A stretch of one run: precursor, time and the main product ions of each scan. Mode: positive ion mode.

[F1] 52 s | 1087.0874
120.0797   9.5
166.0864   22.7
166.1183   4.6
239.0686   4.6
246.1387   5.1
324.2008   4.2
538.2028   4.1
922.0109   100.0
923.0111   29.3

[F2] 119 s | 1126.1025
144.0854   11.6
146.0608   14.5
188.0690   60.6
205.0958   100.0
205.1385   17.9
206.0996   11.6
227.0723   12.8
258.1501   12.1
274.1531   14.8
304.1884   15.2
318.1475   12.1
334.1037   13.6
347.1942   11.2
352.1829   12.8
366.1595   14.5
477.2004   13.9
499.1958   11.9
525.2206   14.1
550.2874   13.0
587.1801   11.9
654.3669   11.2
678.2732   13.9
725.1760   12.5
786.2213   13.0
922.0109   43.2
922.1955   12.5
923.0131   20.8
1106.3711   15.0

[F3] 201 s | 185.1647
80.0499   7.7
81.0562   13.0
89.0397   9.1
106.0701   14.2
115.0527   100.0
116.0510   9.7
116.0723   13.0
117.0566   12.3
118.0632   7.9
126.9486   10.9
127.0516   7.1
131.0486   10.5
138.0534   7.7
140.0476   34.8
141.0528   22.1
142.0574   11.9
143.0664   8.3
154.0626   21.3
156.0657   7.1
166.0516   8.3
167.0598   9.7
168.0680   15.2
169.0752   9.9
181.0758   27.9
182.0847   8.5
183.0882   35.8

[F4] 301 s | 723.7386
183.1115   59.8
205.1158   32.8
211.1046   25.5
222.1198   30.4
227.0984   76.4
229.1492   53.1
230.1171   43.6
244.1306   29.8
308.1553   35.9
326.1710   40.8
342.1779   29.2
344.1820   100.0
345.1843   23.6
346.2653   25.8
359.1987   27.3
368.2079   27.6
396.6966   39.3
405.2081   24.2
418.7354   23.6
464.7536   25.8
467.2650   26.1
468.2753   26.7
516.8026   23.0
517.8121   22.4
583.3259   62.3
584.3335   29.8
585.3255   29.8
596.2811   24.5

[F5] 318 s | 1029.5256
86.0980   15.0
94.9613   11.4
141.0169   15.9
142.0195   11.6
147.0623   16.6
177.0427   11.4
201.1652   12.9
211.1818   16.1
213.1624   11.4
217.1953   18.0
220.2617   13.6
227.1743   12.7
287.0743   12.9
342.0615   11.4
405.3530   43.2
406.3529   19.5
423.3625   100.0
424.3659   64.5
425.3707   12.0
493.2451   11.8
509.3581   18.8
527.3649   14.8
581.3865   21.6
582.3740   24.8
599.3884   23.9
600.3891   18.8
653.3818   14.8
883.4698   22.5

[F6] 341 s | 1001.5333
95.9361   13.2
183.0738   10.7
217.1306   10.0
229.1561   10.0
245.1244   10.1
324.8092   10.5
336.9806   11.8
355.1551   9.8
375.1534   10.3
383.2280   100.0
383.2828   10.3
384.2373   21.0
385.2377   10.0
399.1989   14.5
437.4196   12.1
475.1487   9.6
563.7903   12.7
608.9395   10.7
609.3369   10.0
627.3448   16.3
628.3551   14.1
697.6485   15.0
718.3456   13.8
755.9617   9.8
774.3881   9.4
790.4047   9.4
810.3215   10.5
943.9750   11.6

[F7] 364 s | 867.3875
135.0059   9.3
144.0833   9.3
162.0441   9.3
163.9399   9.5
219.0449   9.3
279.9970   11.2
297.1535   13.4
301.1281   11.8
315.1200   12.8
328.1896   13.6
328.2292   9.3
383.1819   13.0
405.1032   14.0
423.4228   11.2
428.2182   14.0
437.1896   100.0
438.1964   18.1
453.1886   70.2
490.8725   11.8
536.4194   11.8
564.1686   9.9
577.5146   13.4
624.9376   10.1
657.0198   11.2
662.2531   9.9
684.0955   9.5
717.0522   10.5
765.1287   10.7

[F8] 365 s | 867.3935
97.0746   6.3
119.0848   5.8
120.0826   5.0
130.0696   5.5
166.1642   6.3
169.0193   5.2
169.1293   6.4
296.8244   5.8
297.9694   5.4
354.7472   6.4
397.3780   6.3
433.2016   5.6
437.1933   82.9
438.1966   33.8
439.1938   14.7
441.9173   6.1
453.1690   100.0
454.1727   32.0
455.1653   17.4
455.2970   6.2
456.1656   13.5
470.1227   5.3
583.1843   5.4
608.3069   5.7
830.0710   5.3
833.3043   5.4
865.0563   5.3
865.2482   5.4

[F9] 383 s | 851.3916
135.0059   11.7
158.1380   10.6
173.1473   8.1
176.0894   12.0
214.7558   10.4
228.9758   7.9
230.1143   11.0
240.1548   9.4
252.0797   10.1
315.1235   8.1
318.0806   8.5
331.1095   8.5
331.9964   10.4
361.2240   10.1
413.2581   8.8
417.4310   10.8
423.4432   8.3
431.6971   11.2
437.1905   100.0
438.2010   17.8
499.5296   12.6
523.4824   9.4
525.2441   8.6
530.9774   11.3
572.0624   9.9
642.1899   8.5
739.0056   8.8
833.7411   8.1

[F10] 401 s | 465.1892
83.0585   14.2
93.0685   13.4
133.0566   17.2
138.0487   19.7
149.0091   13.9
168.9743   15.0
180.1405   15.3
189.0829   12.8
190.1587   21.0
204.1150   19.4
248.0965   17.2
263.1313   19.1
271.0288   13.4
281.1858   16.4
287.0058   16.4
288.1283   14.5
293.0793   16.7
294.7834   16.7
315.0035   14.2
316.9809   13.9
331.1203   15.0
338.1971   12.6
357.1550   12.6
402.4946   13.7
405.2992   15.3
406.2282   13.4
429.2512   13.4
465.1873   100.0

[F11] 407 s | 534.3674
135.0845   67.3
155.0779   43.6
164.9801   57.3
184.0733   56.4
184.1327   53.6
184.9590   56.4
190.0465   50.0
209.1444   78.2
211.1406   53.6
221.0413   59.1
235.0926   45.5
266.9666   50.0
281.0293   59.1
292.9775   44.5
315.7840   48.2
322.1425   45.5
333.9481   45.5
352.9824   44.5
366.1564   51.8
370.9995   42.7
383.2405   44.5
390.2225   48.2
405.1715   49.1
406.8899   43.6
407.2027   52.7
424.1637   45.5
424.9953   56.4
534.3660   100.0

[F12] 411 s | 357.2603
88.1097   14.3
95.0076   10.8
109.1030   16.8
115.0775   13.6
118.0997   13.1
119.0001   12.6
124.0710   16.8
124.0910   13.6
132.0082   12.9
149.1327   17.5
149.9836   5.5
166.9697   13.6
176.0680   12.9
187.0924   8.5
196.0951   10.1
199.0738   9.7
208.1475   9.2
212.1010   10.6
220.1609   10.1
227.0183   11.7
246.9858   11.0
249.1023   7.6
255.1532   7.1
285.1795   10.6
328.2250   9.4
330.1691   9.9
357.2598   100.0

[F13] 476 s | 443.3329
95.0834   14.4
99.0413   16.6
102.0940   17.1
119.0871   12.0
123.1144   12.0
160.0310   10.8
165.1256   12.5
189.9368   10.6
217.1103   15.6
230.0721   9.6
230.9927   12.0
233.1155   8.4
241.0768   8.2
242.9385   9.6
271.0682   13.2
280.9526   9.6
281.1159   13.7
283.2685   8.9
284.2719   10.8
311.7766   16.6
314.9472   14.9
327.9053   11.8
328.1501   10.6
348.9962   12.0
414.0830   11.8
440.4104   11.3
441.3203   10.8
443.3354   100.0

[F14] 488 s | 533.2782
64.0704   6.5
108.0881   6.1
127.0852   6.1
132.0062   7.7
134.9990   7.0
136.0659   8.7
136.9973   8.7
140.0741   10.6
162.0466   6.6
203.0570   6.1
237.1666   7.2
254.1131   8.3
273.0912   6.1
309.9783   6.5
327.1244   6.1
355.2790   6.3
357.1512   6.5
358.9342   8.4
359.0623   6.3
359.2506   6.6
369.2055   10.1
401.1876   7.7
478.2046   6.1
517.8802   7.7
525.2896   7.2
531.2704   7.7
531.3887   8.1
533.2786   100.0

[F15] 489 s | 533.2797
119.0847   14.2
140.9788   8.8
142.9495   12.4
143.0113   12.0
258.1437   13.5
287.9728   10.4
298.9686   8.8
307.1147   15.8
331.2176   11.3
332.2350   10.4
337.1738   8.8
347.0867   12.0
347.1127   16.9
361.0648   11.7
363.1681   10.8
364.1812   9.5
386.1015   8.6
438.1015   9.9
456.8215   14.0
478.2040   12.2
482.8362   13.1
493.3280   10.4
527.4644   11.3
530.3538   9.3
531.0270   9.9
531.3065   9.7
531.3835   22.4
533.2790   100.0

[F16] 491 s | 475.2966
60.0694   10.1
117.0717   9.6
120.0805   11.5
176.0657   10.5
197.0849   12.0
199.1274   9.0
205.0335   9.6
207.8210   11.5
217.1923   10.3
235.1504   10.9
251.0465   100.0
251.0759   16.6
252.0534   20.1
268.0654   9.4
269.0623   21.6
270.0626   13.0
292.9841   9.0
307.1064   80.5
308.1121   36.9
317.1382   10.5
322.3493   10.7
326.1867   12.8
338.9543   10.7
354.8783   9.4
363.1712   49.3
363.3391   9.0
364.1802   33.1
414.2672   9.4

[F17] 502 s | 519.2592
80.9470   5.2
109.1010   5.2
115.0329   6.3
119.0045   4.7
124.0512   6.7
135.0035   6.0
144.0163   7.0
156.9676   6.1
175.0330   4.7
186.9186   5.8
191.0203   6.5
199.0151   6.0
246.0372   5.1
251.0625   5.7
252.0459   10.4
253.0556   6.5
287.9662   6.0
293.1677   4.9
307.1057   7.6
318.1229   5.4
363.1707   14.9
364.1759   7.2
395.8221   5.7
432.3455   7.1
475.2874   6.2
484.5065   6.9
517.3508   6.9
519.2597   100.0

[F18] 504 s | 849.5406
113.1538   7.6
145.0825   9.1
203.1280   6.6
230.1084   6.8
282.0767   7.2
353.2672   10.8
383.3456   7.3
391.1852   7.3
407.7284   8.5
438.3270   7.4
467.1495   7.2
475.2664   6.9
517.2448   7.4
519.1871   8.8
519.2615   100.0
519.4924   7.8
520.2630   26.4
521.2673   8.5
522.2645   7.6
522.3144   7.8
523.2280   7.4
573.4471   6.5
643.4250   7.0
681.3273   10.0
758.4790   7.6
758.6323   6.8
808.0026   10.3
846.5536   8.1

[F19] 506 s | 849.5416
118.0869   15.9
135.0059   12.1
224.0631   11.0
233.1761   15.0
301.1212   11.7
338.8884   12.1
348.1583   11.0
352.2803   12.8
353.2630   13.0
355.9951   10.6
379.2810   11.3
382.2330   10.8
439.5054   12.8
466.3633   10.8
476.1940   14.6
486.2455   11.3
495.3795   13.9
519.2579   100.0
520.1810   10.8
520.2625   38.6
520.3578   11.7
547.4611   11.5
549.4752   19.6
555.2750   12.1
618.0045   15.7
808.0057   10.6
847.5484   10.6
849.5428   12.4

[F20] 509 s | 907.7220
135.0013   6.0
177.0614   6.6
191.1084   6.3
229.1593   6.0
242.2847   7.0
245.0903   8.3
291.2139   6.6
319.9943   6.0
340.9958   8.7
424.7326   6.1
441.2198   6.0
461.3881   6.0
464.8747   6.1
465.3529   100.0
466.3544   22.0
467.1234   6.3
467.3592   15.3
475.3093   9.4
482.1249   6.5
497.2793   6.4
551.3190   8.6
552.0613   7.0
563.2946   6.1
578.6998   6.9
579.5513   5.9
580.2265   8.9
663.8447   5.9
905.0598   7.3

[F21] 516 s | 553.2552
101.0574   10.6
119.0783   9.4
133.0863   8.4
135.0009   9.4
156.0871   8.7
162.0464   8.1
167.9576   8.6
203.0994   9.8
215.9049   8.6
223.0999   9.7
229.1742   10.8
231.0861   9.8
255.1280   8.1
264.2545   8.1
311.2990   10.0
327.1961   12.9
400.9683   8.4
417.2478   8.2
419.1794   22.1
421.3592   10.2
470.0234   8.1
497.2657   8.7
508.7999   10.2
509.3964   9.8
523.3137   8.6
526.6979   9.2
551.6432   20.6
553.2564   100.0

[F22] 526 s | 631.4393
117.0933   9.5
120.0785   12.0
158.9642   13.7
162.0443   9.1
184.9835   9.1
188.0323   13.5
240.1304   9.5
242.8458   12.4
255.1762   10.6
262.9930   8.7
270.0058   9.1
296.9107   13.2
313.2775   9.7
336.2664   14.9
347.2247   11.6
350.2084   21.3
357.1555   11.8
389.3162   11.4
401.3554   9.1
409.4888   11.6
413.1859   14.5
433.9641   13.2
465.2271   9.5
475.3448   9.5
562.3576   10.4
577.6492   9.9
628.4219   15.3
631.4409   100.0

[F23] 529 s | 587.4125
140.0695   4.9
184.8887   8.3
185.0888   7.5
199.1640   7.1
213.1102   7.5
226.8661   8.2
255.2395   5.7
265.2187   5.1
281.8397   4.8
296.2188   5.9
307.2197   7.8
326.2084   5.1
331.2109   8.0
353.2513   5.7
359.1340   5.2
360.2123   6.4
405.0114   6.6
439.8933   5.4
443.3481   5.2
462.3069   6.9
472.1209   7.5
477.2837   5.6
488.2687   4.9
492.3139   5.3
504.2728   6.2
583.0938   5.2
585.4482   5.3
587.4120   100.0

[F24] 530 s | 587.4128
140.0671   3.4
157.0823   3.5
162.9030   3.5
181.1425   3.2
201.0677   4.3
207.8583   3.5
226.1509   4.0
251.9944   3.3
257.1230   3.8
283.2597   4.2
284.8243   3.5
302.1051   3.2
326.0432   3.8
331.1747   2.9
343.3788   3.5
359.1791   3.4
400.6980   3.2
422.0250   4.6
445.0406   3.0
483.3306   3.0
526.9494   5.4
527.3556   3.7
553.3421   4.3
560.0023   4.7
584.3903   3.8
584.4432   4.0
585.2653   3.4
587.4127   100.0

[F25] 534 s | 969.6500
153.1188   10.4
177.0669   9.4
241.8832   9.9
277.1074   9.3
309.0833   6.9
313.2737   10.5
314.2689   8.9
337.0869   8.5
339.2987   8.2
341.3046   7.7
416.9034   9.6
432.0238   7.5
441.3122   6.9
481.6978   11.0
482.2913   6.9
511.7195   7.5
577.5128   8.9
605.5349   7.2
606.5432   8.3
606.8623   9.3
607.5775   9.1
701.9250   8.6
732.2933   6.9
779.5371   7.2
891.9100   10.5
967.1820   6.9
967.6129   21.2
969.6468   100.0

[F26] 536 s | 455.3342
44.9852   2.5
102.0913   2.9
117.0911   3.0
123.1276   3.1
137.0114   3.0
140.9577   3.3
159.9959   2.4
160.9906   3.5
173.0872   2.4
181.1212   2.4
182.1151   3.6
184.8942   2.8
184.9239   2.7
187.1418   3.0
197.1576   2.4
207.2055   2.4
209.9386   2.5
211.1385   2.4
219.0656   2.7
229.1203   3.7
260.1764   2.6
271.2385   3.1
303.1601   4.2
317.1561   3.1
354.2833   2.4
372.2104   2.7
447.2495   2.5
455.3336   100.0

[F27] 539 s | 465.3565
102.0893   7.2
112.0696   12.0
115.0267   10.1
127.1100   8.2
173.0900   12.1
174.9887   10.3
182.8913   8.2
186.0720   7.8
207.1140   11.6
234.1214   8.7
237.0567   11.4
247.2522   13.2
269.0463   7.2
279.1664   10.0
281.1661   10.1
286.8311   10.9
287.8015   9.2
312.0893   10.0
353.2478   7.2
362.2717   8.2
369.8174   7.2
376.2948   10.9
392.2516   8.5
426.3695   8.2
429.9770   8.2
463.3321   16.3
463.5049   9.8
465.3536   100.0

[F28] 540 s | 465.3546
82.9464   8.6
90.0726   6.5
118.0871   9.1
127.0854   7.3
144.8385   7.6
176.0580   5.9
181.0866   6.6
223.2222   9.4
271.0227   5.9
282.0970   7.0
286.1851   7.0
301.0779   8.4
311.2976   10.8
325.2831   8.0
338.2488   6.6
352.0384   6.5
353.2303   21.1
354.2163   7.0
354.2874   7.7
378.6547   9.8
379.8820   6.5
407.1951   6.3
418.1183   6.5
440.8532   6.5
447.9691   7.7
448.5246   5.8
463.3681   7.7
465.3536   100.0

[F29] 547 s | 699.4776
115.0329   15.5
119.0914   16.5
125.1297   15.7
164.0086   15.2
175.1304   28.5
176.1368   16.2
186.1237   42.7
231.2072   16.0
233.1741   35.0
234.1728   14.7
270.9797   14.0
278.3263   16.7
293.2121   20.3
325.2740   100.0
326.2791   22.8
376.2666   21.8
392.7395   16.5
408.2982   15.7
427.1492   17.7
448.2893   15.5
451.2857   15.0
524.4834   14.0
559.5021   20.0
561.5272   27.8
569.4312   20.5
577.6865   14.0
684.5425   14.7
699.4715   32.5

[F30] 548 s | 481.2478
118.9635   8.2
128.0756   9.0
135.0084   6.9
164.9316   8.6
200.1331   10.0
235.0507   8.4
255.1221   9.5
255.2364   7.1
271.0815   6.9
275.0822   16.8
284.2645   8.4
284.7339   7.1
290.3261   9.9
295.1798   11.3
353.2589   7.1
371.3749   6.9
381.2972   11.1
393.3941   7.8
404.1958   6.5
405.1956   8.1
406.2847   7.8
425.1821   30.9
425.2618   8.7
425.4094   7.3
426.1846   6.9
435.2776   6.8
479.4579   8.7
481.2461   100.0

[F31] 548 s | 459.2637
115.0544   13.7
120.0828   15.3
140.0695   10.2
172.1262   10.2
184.8931   14.8
187.0875   15.5
197.0572   12.6
262.8446   9.1
263.0516   10.4
290.0180   13.7
291.0770   100.0
292.0794   30.3
293.0840   9.3
295.1832   11.5
299.2134   10.0
307.1537   10.8
323.2032   11.3
347.1420   27.9
347.1838   13.3
348.1516   15.7
399.3108   10.4
400.2051   10.4
403.2031   63.5
404.2190   9.3
413.2596   9.7
438.3064   9.7
457.3242   15.5
457.4388   9.5

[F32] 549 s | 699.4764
117.0920   20.8
125.1276   17.9
137.1348   17.9
157.1048   18.4
175.1491   21.4
178.1531   18.7
190.9657   16.0
215.1470   19.8
216.9289   16.0
242.2818   32.1
251.2284   19.0
291.0616   15.8
297.2429   15.8
302.1987   17.4
314.2845   15.8
325.2296   15.8
325.2748   100.0
326.2753   22.7
376.2563   25.4
378.2715   42.0
461.2563   16.0
559.5095   31.5
560.5070   20.1
561.5286   25.1
612.4727   16.0
641.4854   17.4
696.4872   24.6
699.4778   37.7

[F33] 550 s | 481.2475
87.0513   10.4
109.0969   10.2
128.9025   8.7
133.0842   8.7
144.9555   8.4
204.0867   8.4
239.1792   9.1
256.2599   9.1
275.0774   10.6
275.1286   9.1
309.1250   10.0
314.8871   10.0
333.3778   8.4
341.2236   9.5
349.1826   12.1
351.2402   7.6
353.3147   8.2
359.6540   10.8
367.1382   7.6
371.7003   12.1
381.2970   7.8
382.1592   8.0
407.1825   10.4
425.1926   13.6
426.1761   8.7
478.3786   8.6
479.3373   11.0
481.2478   100.0

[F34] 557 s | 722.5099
83.0838   10.8
123.1142   10.6
164.0047   9.3
184.0752   31.9
210.1111   10.6
237.0745   9.7
276.0390   14.1
299.2678   12.8
327.8219   10.9
353.0788   10.4
361.3709   13.5
363.3272   10.4
381.3005   30.7
479.1783   9.3
481.2911   9.5
536.5246   11.3
549.4965   10.8
552.3318   15.1
577.5234   28.6
578.5175   21.9
579.5239   9.9
608.3928   15.0
659.3139   11.1
680.4701   10.0
685.4337   100.0
685.5615   10.0
686.4445   37.8
690.3793   10.4

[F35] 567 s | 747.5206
86.0950   10.2
87.0475   11.3
102.0530   8.5
126.0586   8.5
129.0897   9.1
149.1328   8.6
151.1473   8.9
195.0005   12.7
224.0808   8.6
234.2275   8.8
247.8867   10.4
252.2436   9.4
265.2540   10.7
266.2651   8.8
313.2759   12.4
325.2250   8.9
325.2754   26.0
326.2761   15.9
339.2878   21.8
459.3363   8.9
533.7979   8.9
575.4809   8.5
576.4684   10.7
603.5335   19.9
604.5365   9.7
720.5426   11.6
744.4855   27.6
747.5166   100.0

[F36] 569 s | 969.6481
178.1264   14.0
192.9706   11.6
256.9636   11.8
285.2336   13.3
305.9803   12.7
309.1237   12.9
330.0793   9.8
339.2910   21.4
340.2877   12.9
341.3006   20.3
359.3221   9.8
367.3231   10.9
406.2923   10.3
436.0323   12.9
449.8425   12.2
459.3195   12.2
488.8571   12.2
562.3425   12.7
605.5352   11.1
605.5939   10.7
606.5513   21.2
879.2376   10.5
912.4066   10.9
936.7234   10.7
967.5458   10.0
967.6276   24.0
967.6818   10.7
969.6440   100.0

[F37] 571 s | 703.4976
78.9473   12.3
112.0841   10.9
121.1036   22.3
133.0886   13.5
151.1472   10.5
163.1338   11.2
184.0706   45.9
279.2321   10.0
280.2939   11.4
291.2611   17.8
308.2654   10.0
325.2728   86.2
325.3396   10.0
326.2740   11.1
327.2813   13.0
356.3473   10.5
439.7883   10.7
468.9938   11.9
518.3503   11.2
561.5051   10.7
563.5029   14.0
607.3916   17.4
645.9881   11.2
699.4730   18.8
700.4628   10.2
701.4745   12.6
701.6129   12.4
703.4946   100.0

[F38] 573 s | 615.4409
87.0474   4.4
101.0732   4.6
117.0907   5.2
123.0522   4.2
175.0380   9.1
179.1755   4.5
205.9790   4.5
223.0905   5.2
232.0598   4.2
271.2573   4.5
277.1859   4.9
293.1569   4.4
311.2937   12.9
312.2989   4.4
313.3030   6.6
314.1036   4.1
324.8051   5.1
333.1773   4.0
350.9859   4.7
357.0865   4.0
388.4561   4.1
401.4374   4.0
429.2584   4.0
479.0688   4.2
537.6341   4.4
582.6072   4.0
612.4213   4.3
615.4416   100.0

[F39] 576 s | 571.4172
95.0155   2.9
187.1307   2.0
197.1797   2.2
211.0517   1.8
224.0125   2.0
271.1073   2.3
283.2997   3.0
284.2947   3.9
284.3379   3.8
285.3176   1.9
287.1505   3.2
312.3092   3.4
317.1168   2.1
331.2505   2.7
339.2544   3.0
371.2020   2.0
401.1755   2.3
403.2112   1.9
414.2162   2.1
416.2213   1.8
421.4043   2.6
429.2882   2.5
516.2212   2.6
529.9241   2.3
533.3710   2.0
568.3636   2.1
569.3798   3.6
571.4183   100.0

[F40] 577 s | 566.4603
97.0610   8.2
133.0881   9.7
135.0036   8.1
160.9905   8.5
161.9074   7.6
165.0463   6.9
177.1143   7.3
185.1319   12.0
206.1136   11.4
245.2242   9.6
252.9736   8.8
282.2759   11.4
283.2664   13.8
284.2918   9.6
284.8108   6.9
299.3024   9.9
310.3109   7.3
311.2939   100.0
312.3382   9.0
313.2805   9.1
342.7711   9.1
369.2131   12.4
397.2552   8.8
401.2631   8.5
497.3946   7.0
523.1502   7.0
563.3848   11.4
564.5225   9.4

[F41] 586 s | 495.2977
87.0438   13.0
136.0960   12.8
137.0042   8.4
155.0186   15.5
176.0603   7.8
177.0720   11.4
203.1250   10.5
212.2374   10.0
213.1419   8.4
213.7896   9.4
215.8203   14.2
241.2711   10.5
242.8423   10.0
276.7829   10.5
284.8208   13.0
317.8075   7.8
319.0171   10.0
319.2586   8.9
338.8078   7.5
346.7871   9.1
373.9109   15.8
413.2174   10.5
437.8398   10.5
455.2300   11.6
493.3616   8.2
493.4477   9.4
493.5527   9.1
495.2984   100.0

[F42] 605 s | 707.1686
91.0561   20.0
109.1030   13.5
184.0716   30.0
184.8884   24.3
218.9240   12.2
223.0577   12.2
224.0004   11.4
279.2322   12.9
284.8173   11.2
300.0938   14.1
325.2747   15.7
326.2977   11.4
352.7913   12.2
355.0816   15.5
358.0719   14.9
359.0318   13.5
361.0248   11.6
362.0188   12.7
378.3096   11.8
447.1310   11.2
474.2824   12.2
577.0439   11.8
579.2686   12.2
607.3907   16.3
663.4741   15.1
664.4457   19.0
704.9765   11.8
707.1661   100.0

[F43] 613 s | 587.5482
87.0420   8.3
131.0714   9.7
174.0194   8.6
174.0666   13.4
184.8859   7.2
199.1302   7.7
224.0066   6.9
226.9468   7.5
242.9818   10.5
244.0614   7.4
251.1019   10.6
256.1612   9.6
307.1081   7.7
313.1680   7.4
339.9578   7.2
376.7108   9.4
385.3836   7.8
474.3348   8.6
485.3036   8.4
492.4195   9.6
529.4655   9.1
530.4323   8.9
531.4813   8.1
553.3467   10.9
556.8641   7.2
584.3950   8.3
585.4982   9.7
587.5469   100.0

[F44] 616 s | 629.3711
107.0264   8.5
121.1022   8.5
140.0130   8.6
144.1310   7.7
149.1330   7.5
174.0510   6.9
184.8887   11.8
188.9026   8.2
242.2354   8.2
277.1635   7.2
291.2073   7.7
296.9891   9.1
312.2963   9.1
346.7874   7.1
355.0844   7.4
370.3601   8.3
372.1642   9.1
487.2369   7.5
503.4472   7.1
516.8270   7.8
522.9232   7.4
532.3663   7.7
566.0164   8.2
583.4057   7.2
584.9432   7.8
599.8598   7.8
627.2308   7.1
629.3710   100.0

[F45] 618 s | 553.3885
87.0438   10.2
98.9462   7.4
106.9810   8.5
111.1139   9.5
132.9900   7.5
151.0764   7.0
151.1497   7.4
172.0424   7.9
174.9489   7.6
177.1169   7.6
212.2344   9.2
227.1264   8.3
234.8272   10.6
270.2764   7.4
283.2631   7.6
284.9046   7.6
296.2552   15.0
298.3576   8.5
300.3108   8.8
349.0377   7.1
354.9679   8.9
369.2036   9.2
443.9840   8.2
512.3980   8.2
550.6268   24.3
551.4052   20.4
551.6290   19.3
553.3922   100.0

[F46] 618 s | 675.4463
113.1051   25.8
115.0734   21.4
175.1292   19.2
177.1181   21.0
181.9521   21.8
184.8831   21.4
195.1666   24.7
200.1216   29.5
206.1419   19.6
207.1766   24.7
215.1582   25.5
230.1352   19.2
242.2911   25.1
284.9985   24.0
299.2642   22.1
325.2729   65.3
326.2771   29.2
342.7747   20.7
350.2454   30.6
356.8580   25.5
360.8951   26.6
447.2909   22.1
533.3569   19.9
535.5107   26.9
659.6664   22.1
663.4501   21.0
673.7097   21.0
675.4466   100.0

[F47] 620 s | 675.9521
87.0476   23.1
133.0795   20.9
140.0647   19.4
157.1234   21.5
177.1197   17.8
200.1192   25.6
206.1393   20.6
215.1716   50.9
230.1474   19.4
243.0841   20.3
255.1597   17.5
255.2044   20.0
258.1504   18.7
260.7794   21.5
299.2750   20.6
325.2741   50.6
331.1999   23.7
354.0511   19.1
373.0006   20.3
407.3027   17.2
460.6924   18.1
474.4214   19.1
535.5052   26.6
562.4133   18.1
667.9796   20.0
673.0602   20.0
673.4732   28.4
675.9453   100.0

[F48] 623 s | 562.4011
166.0901   13.7
183.1520   12.6
184.8833   11.8
198.9816   12.6
216.1828   14.7
219.1420   14.3
251.0427   21.4
281.2975   34.3
282.2776   72.5
299.3037   26.0
307.1105   26.0
309.3306   17.7
310.3077   64.9
327.3327   12.6
363.1731   100.0
363.2444   13.9
364.1739   22.1
419.2372   45.4
420.2337   29.2
435.3105   12.2
437.2372   12.2
446.9424   13.0
461.2816   14.3
475.2944   21.6
559.3863   17.2
559.5168   31.7
560.3892   21.9
560.5178   38.0

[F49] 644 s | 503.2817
107.9643   12.7
118.0936   13.1
120.9820   14.2
134.0331   11.1
162.0468   13.5
175.0360   12.9
184.8926   14.4
201.0173   14.2
242.8427   13.5
252.8697   11.6
269.9764   10.9
279.0535   10.9
280.1039   12.2
289.8759   17.1
295.9181   12.4
332.9973   11.1
337.6531   13.3
368.1793   12.2
384.8263   12.0
399.2337   12.9
427.5238   10.9
457.2864   27.3
458.2796   17.8
464.9655   11.3
501.3366   25.6
501.3821   13.1
501.4221   12.4
503.2790   100.0

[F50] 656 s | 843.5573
87.0451   21.1
88.0467   14.1
123.0794   10.5
143.1474   10.5
145.0863   9.5
175.1389   12.6
200.1213   34.8
203.1280   18.3
229.1445   11.7
258.1604   12.9
261.1749   13.2
267.1815   17.0
287.1926   11.9
291.0689   10.5
316.2051   11.2
319.2144   9.8
343.0409   11.2
360.2433   10.9
374.2658   9.8
415.2296   9.7
437.8786   9.8
447.3219   11.9
509.2996   9.5
553.3990   23.4
672.9641   9.7
841.0718   34.6
841.5688   26.5
843.5591   100.0

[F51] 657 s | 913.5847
157.1173   7.5
220.2206   5.6
247.1209   7.3
255.9293   6.5
256.9671   6.2
284.8883   9.1
311.2575   6.4
312.2578   6.8
313.1824   9.9
313.2720   5.1
339.2951   7.6
360.7522   6.8
528.3792   4.8
532.4034   5.3
549.4915   5.1
551.3804   5.4
553.3965   18.8
554.4068   5.0
606.2309   5.1
659.3563   5.1
706.4460   6.7
793.5195   5.7
850.1348   6.9
862.9867   6.4
909.5875   9.2
910.5858   8.4
911.6000   6.5
913.5844   100.0

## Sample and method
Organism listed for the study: Homo sapiens
Instrument: maXis
Preparation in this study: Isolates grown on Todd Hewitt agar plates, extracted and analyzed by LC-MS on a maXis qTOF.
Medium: Todd Hewitt agar
Material: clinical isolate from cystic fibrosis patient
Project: CF Strains Todd Hewitt Agar
Keywords: Cystic fibrosis, bacterial isolates
